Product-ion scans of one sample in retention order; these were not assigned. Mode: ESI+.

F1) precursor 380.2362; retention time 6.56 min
peaks = {67.056: 3, 69.072: 17, 75.028: 77, 81.072: 6, 92.055: 19, 95.088: 13, 111.120: 8, 121.105: 4, 123.084: 14, 123.120: 4, 135.084: 4, 139.116: 10, 151.080: 100, 173.101: 3, 177.096: 5, 182.159: 5, 187.119: 3, 191.112: 36, 203.113: 3, 230.164: 47, 242.165: 9, 271.177: 10, 289.187: 5, 380.235: 24}

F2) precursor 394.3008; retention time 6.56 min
peaks = {57.072: 28, 58.075: 3, 107.052: 37, 147.048: 3, 149.028: 5, 150.030: 3, 153.059: 5, 167.039: 6, 177.059: 4, 179.039: 23, 180.042: 20, 195.071: 8, 197.050: 5, 198.053: 4, 209.135: 5, 210.138: 4, 275.183: 4, 276.188: 3, 287.100: 6, 288.103: 13, 289.115: 7, 292.211: 3, 294.197: 3, 299.100: 9, 300.103: 22, 301.116: 16, 302.194: 8, 303.197: 7, 376.270: 58, 377.273: 100}

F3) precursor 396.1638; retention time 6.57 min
peaks = {91.057: 4, 107.052: 100, 108.056: 32, 149.063: 4, 153.059: 17, 154.062: 6, 177.059: 21, 178.063: 8, 183.071: 6, 184.073: 4, 195.071: 33, 196.075: 15, 289.115: 9, 290.118: 11, 301.116: 23, 302.119: 35, 372.760: 3, 378.275: 10}

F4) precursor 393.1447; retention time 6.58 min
peaks = {57.072: 11, 107.052: 19, 119.053: 3, 121.032: 7, 147.048: 12, 149.028: 15, 167.039: 21, 179.039: 100, 197.050: 22, 205.056: 3, 209.134: 4, 287.099: 44, 299.100: 66, 302.195: 6, 376.270: 65}

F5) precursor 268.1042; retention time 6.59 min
peaks = {57.072: 2, 184.117: 32, 212.113: 25, 243.980: 2, 268.104: 100}

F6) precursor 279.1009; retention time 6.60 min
peaks = {57.072: 2, 67.056: 2, 91.057: 2, 92.052: 6, 105.073: 5, 108.047: 7, 122.074: 2, 124.090: 10, 149.028: 40, 156.016: 4, 173.056: 4, 201.052: 21, 204.050: 13, 219.063: 36, 233.139: 2, 234.142: 3, 272.131: 2, 279.101: 100}

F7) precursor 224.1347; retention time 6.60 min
peaks = {53.040: 3, 56.944: 3, 58.067: 14, 60.083: 8, 72.939: 3, 79.056: 23, 91.057: 17, 93.073: 67, 95.052: 6, 97.972: 6, 103.057: 3, 105.048: 3, 113.967: 16, 119.053: 9, 121.068: 22, 131.978: 3, 141.962: 9, 155.979: 6, 156.987: 3, 159.974: 10, 165.059: 36, 200.978: 5, 224.134: 100}

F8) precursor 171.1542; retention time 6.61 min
peaks = {55.056: 19, 72.046: 100, 83.088: 29, 89.073: 82, 101.887: 3, 171.154: 87}

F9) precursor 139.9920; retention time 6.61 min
peaks = {55.031: 6, 57.937: 28, 58.067: 22, 72.083: 5, 83.063: 9, 90.911: 5, 116.975: 100}

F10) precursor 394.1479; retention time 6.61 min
peaks = {57.072: 6, 107.052: 28, 108.056: 7, 121.031: 5, 147.048: 6, 148.051: 6, 149.027: 11, 167.039: 18, 168.041: 5, 179.039: 100, 180.042: 46, 197.049: 20, 198.054: 12, 287.099: 33, 288.052: 5, 288.104: 36, 299.100: 44, 300.102: 62, 376.269: 15, 377.272: 10}

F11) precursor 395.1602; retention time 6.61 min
peaks = {107.052: 100, 149.064: 4, 153.059: 21, 177.060: 22, 183.070: 11, 195.071: 40, 207.071: 5, 283.105: 3, 289.115: 22, 301.115: 53}

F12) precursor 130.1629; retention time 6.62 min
peaks = {57.072: 8, 74.026: 5, 74.099: 11, 78.001: 7, 84.083: 3, 87.007: 25, 88.115: 46, 113.967: 6, 130.163: 100}

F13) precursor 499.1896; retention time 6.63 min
peaks = {78.888: 4, 95.052: 4, 107.052: 10, 121.032: 6, 147.048: 10, 149.028: 15, 167.039: 14, 179.039: 100, 183.195: 4, 191.039: 12, 197.050: 18, 213.097: 10, 267.072: 7, 287.099: 29, 299.100: 70, 389.246: 4, 393.145: 10, 405.148: 6}

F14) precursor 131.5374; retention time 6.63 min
peaks = {69.072: 6, 79.001: 6, 86.099: 100, 88.007: 78, 97.012: 35, 115.967: 16, 116.975: 4}

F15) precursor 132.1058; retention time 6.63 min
peaks = {69.072: 6, 79.001: 4, 86.099: 100, 88.007: 53, 89.004: 30, 97.012: 26, 98.010: 15, 115.967: 8, 117.963: 5}

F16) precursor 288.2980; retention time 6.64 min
peaks = {55.056: 11, 57.072: 8, 60.046: 100, 67.056: 22, 69.072: 12, 70.067: 3, 81.072: 17, 83.088: 9, 89.908: 3, 95.088: 21, 97.104: 8, 97.902: 3, 108.931: 3, 109.104: 8, 240.274: 19, 252.275: 7, 270.257: 5, 270.286: 89, 288.298: 55}

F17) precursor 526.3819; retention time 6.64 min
peaks = {57.035: 4, 67.056: 9, 69.072: 12, 81.072: 14, 83.088: 4, 93.073: 6, 95.088: 15, 105.073: 5, 107.089: 6, 109.104: 15, 119.088: 4, 123.120: 3, 133.105: 4, 135.121: 8, 142.030: 100, 145.106: 5, 147.121: 7, 149.100: 10, 149.136: 6, 159.122: 7, 161.124: 4, 161.137: 6, 174.807: 3, 189.133: 4, 201.119: 3, 255.219: 5, 283.250: 5, 366.964: 4, 367.346: 11}

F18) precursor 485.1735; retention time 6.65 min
peaks = {79.056: 6, 81.036: 10, 91.057: 3, 95.052: 11, 107.052: 74, 109.032: 36, 121.068: 17, 141.022: 3, 147.048: 5, 153.023: 8, 165.023: 70, 177.023: 95, 183.035: 19, 191.039: 3, 195.034: 93, 253.057: 13, 271.069: 20, 273.084: 9, 285.083: 25, 289.078: 4, 297.084: 51, 373.118: 3, 379.128: 50, 391.128: 100, 469.038: 3}

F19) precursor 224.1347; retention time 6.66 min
peaks = {56.944: 4, 58.067: 12, 60.083: 8, 72.939: 4, 79.056: 22, 91.057: 20, 93.073: 66, 95.052: 5, 97.972: 4, 103.057: 3, 105.047: 2, 113.967: 18, 119.053: 7, 121.068: 25, 131.978: 4, 141.963: 9, 155.979: 5, 159.973: 9, 165.059: 36, 177.962: 2, 200.978: 4, 224.134: 100}

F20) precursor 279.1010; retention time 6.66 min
peaks = {57.072: 2, 91.057: 5, 92.052: 4, 105.073: 3, 108.047: 7, 117.073: 2, 124.090: 7, 149.028: 42, 156.016: 4, 173.056: 6, 201.052: 30, 204.049: 8, 219.063: 36, 279.101: 100}

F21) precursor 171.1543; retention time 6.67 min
peaks = {55.056: 22, 69.072: 3, 72.046: 100, 83.088: 27, 89.073: 94, 171.154: 98}

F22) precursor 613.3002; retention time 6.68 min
peaks = {67.056: 6, 81.072: 6, 83.088: 4, 93.073: 5, 95.088: 7, 105.073: 11, 107.089: 10, 108.014: 5, 109.104: 6, 119.089: 8, 121.105: 7, 126.025: 66, 131.089: 6, 133.105: 8, 143.090: 7, 145.105: 9, 147.121: 6, 157.106: 14, 159.122: 12, 171.122: 6, 183.122: 7, 185.138: 9, 199.154: 14, 208.069: 13, 209.138: 23, 211.153: 5, 213.169: 8, 227.149: 15, 227.185: 11, 241.202: 5, 319.251: 19, 337.261: 34, 462.280: 100, 480.291: 56, 498.302: 34, 516.314: 18}

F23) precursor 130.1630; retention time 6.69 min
peaks = {57.072: 6, 74.026: 8, 74.099: 12, 78.001: 9, 83.912: 2, 84.083: 5, 85.042: 2, 85.067: 2, 87.007: 26, 88.115: 49, 96.012: 2, 113.967: 7, 130.163: 100}

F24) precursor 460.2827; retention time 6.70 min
peaks = {69.036: 4, 91.057: 4, 107.089: 14, 119.089: 100, 135.084: 19, 281.146: 3, 415.222: 7}

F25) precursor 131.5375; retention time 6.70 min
peaks = {69.072: 6, 79.001: 5, 86.099: 100, 88.007: 93, 89.118: 4, 97.012: 39, 115.967: 15, 116.975: 3}

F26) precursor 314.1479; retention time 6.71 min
peaks = {184.118: 8, 212.113: 13, 268.104: 100, 286.116: 11}

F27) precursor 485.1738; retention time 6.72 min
peaks = {79.056: 5, 81.036: 12, 95.052: 8, 107.052: 57, 109.032: 34, 121.068: 18, 147.049: 5, 149.028: 3, 153.022: 5, 165.023: 65, 177.023: 85, 183.034: 16, 195.034: 80, 253.057: 12, 271.068: 20, 273.083: 13, 285.084: 25, 289.079: 3, 297.084: 41, 379.128: 50, 391.128: 100}

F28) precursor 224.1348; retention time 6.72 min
peaks = {56.944: 4, 58.067: 14, 60.083: 7, 72.939: 2, 77.041: 4, 79.056: 22, 91.057: 18, 93.073: 65, 95.052: 4, 97.972: 4, 105.048: 3, 113.967: 21, 119.053: 6, 121.068: 21, 131.978: 4, 141.963: 7, 155.979: 5, 159.973: 9, 165.059: 38, 177.961: 2, 200.978: 6, 224.134: 100}

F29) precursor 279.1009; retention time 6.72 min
peaks = {57.072: 2, 65.040: 2, 74.009: 2, 81.072: 2, 91.057: 3, 92.052: 5, 108.047: 9, 121.106: 3, 122.076: 3, 124.090: 8, 149.027: 37, 156.016: 5, 159.095: 2, 173.056: 7, 174.110: 2, 201.052: 24, 204.050: 12, 219.063: 34, 279.101: 100}

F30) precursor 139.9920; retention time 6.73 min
peaks = {57.937: 28, 58.067: 21, 70.067: 4, 83.063: 6, 116.975: 100}

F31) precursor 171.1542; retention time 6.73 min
peaks = {55.056: 25, 72.046: 100, 83.088: 27, 89.073: 89, 120.000: 3, 171.154: 94}

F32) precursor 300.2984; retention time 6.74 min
peaks = {55.056: 10, 56.051: 14, 57.072: 7, 67.056: 9, 69.072: 9, 71.088: 3, 79.056: 5, 81.072: 7, 82.067: 4, 83.088: 5, 93.073: 5, 95.088: 6, 252.276: 9, 264.276: 6, 282.287: 100}

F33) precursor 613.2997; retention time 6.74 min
peaks = {55.056: 6, 81.072: 9, 91.057: 6, 93.073: 11, 95.088: 8, 105.073: 9, 107.089: 7, 119.089: 11, 126.026: 72, 131.090: 7, 133.105: 8, 135.120: 5, 143.090: 9, 145.106: 12, 147.121: 5, 157.106: 11, 159.121: 12, 161.137: 6, 169.106: 6, 171.122: 8, 183.122: 7, 185.138: 8, 199.153: 12, 208.070: 11, 209.139: 26, 211.154: 8, 213.169: 11, 225.170: 6, 227.149: 18, 227.186: 6, 319.251: 21, 337.262: 35, 462.280: 100, 480.291: 58, 498.302: 44, 516.313: 16}

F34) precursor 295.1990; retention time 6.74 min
peaks = {55.020: 7, 57.072: 59, 67.056: 8, 83.088: 13, 85.031: 83, 93.073: 7, 95.088: 7, 101.026: 41, 105.073: 8, 119.089: 9, 121.105: 9, 123.084: 11, 124.122: 6, 133.069: 22, 133.105: 21, 137.063: 13, 139.116: 16, 147.121: 7, 165.060: 9, 175.117: 20, 193.128: 18, 195.180: 8, 203.112: 8, 221.123: 100, 239.135: 21, 277.190: 7, 295.200: 40}

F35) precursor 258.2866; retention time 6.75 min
peaks = {57.072: 10, 58.067: 83, 62.062: 8, 105.911: 3, 120.957: 3, 212.998: 3, 240.275: 5, 258.286: 100}

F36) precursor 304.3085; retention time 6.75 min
peaks = {58.067: 33, 91.057: 100, 113.063: 14, 207.963: 4, 212.243: 27, 304.309: 90}

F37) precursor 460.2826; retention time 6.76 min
peaks = {69.035: 5, 91.057: 3, 107.089: 13, 119.089: 100, 135.084: 21, 281.146: 4, 415.222: 8}

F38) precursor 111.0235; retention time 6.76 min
peaks = {70.067: 13, 79.001: 3, 88.007: 100, 93.047: 5, 97.012: 34}

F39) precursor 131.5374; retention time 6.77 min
peaks = {69.072: 7, 79.001: 4, 86.099: 100, 88.007: 78, 97.012: 30, 115.967: 11, 116.975: 4}

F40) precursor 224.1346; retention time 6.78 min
peaks = {56.944: 5, 58.067: 17, 60.083: 7, 72.939: 3, 79.056: 25, 91.057: 21, 93.073: 75, 95.052: 6, 97.971: 6, 103.057: 4, 105.048: 4, 113.967: 24, 119.053: 8, 121.068: 26, 131.978: 4, 141.963: 11, 155.979: 5, 159.974: 12, 165.059: 40, 177.961: 3, 200.978: 6, 224.134: 100}

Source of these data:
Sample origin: Mus musculus
MS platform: Q Exactive
Dataset: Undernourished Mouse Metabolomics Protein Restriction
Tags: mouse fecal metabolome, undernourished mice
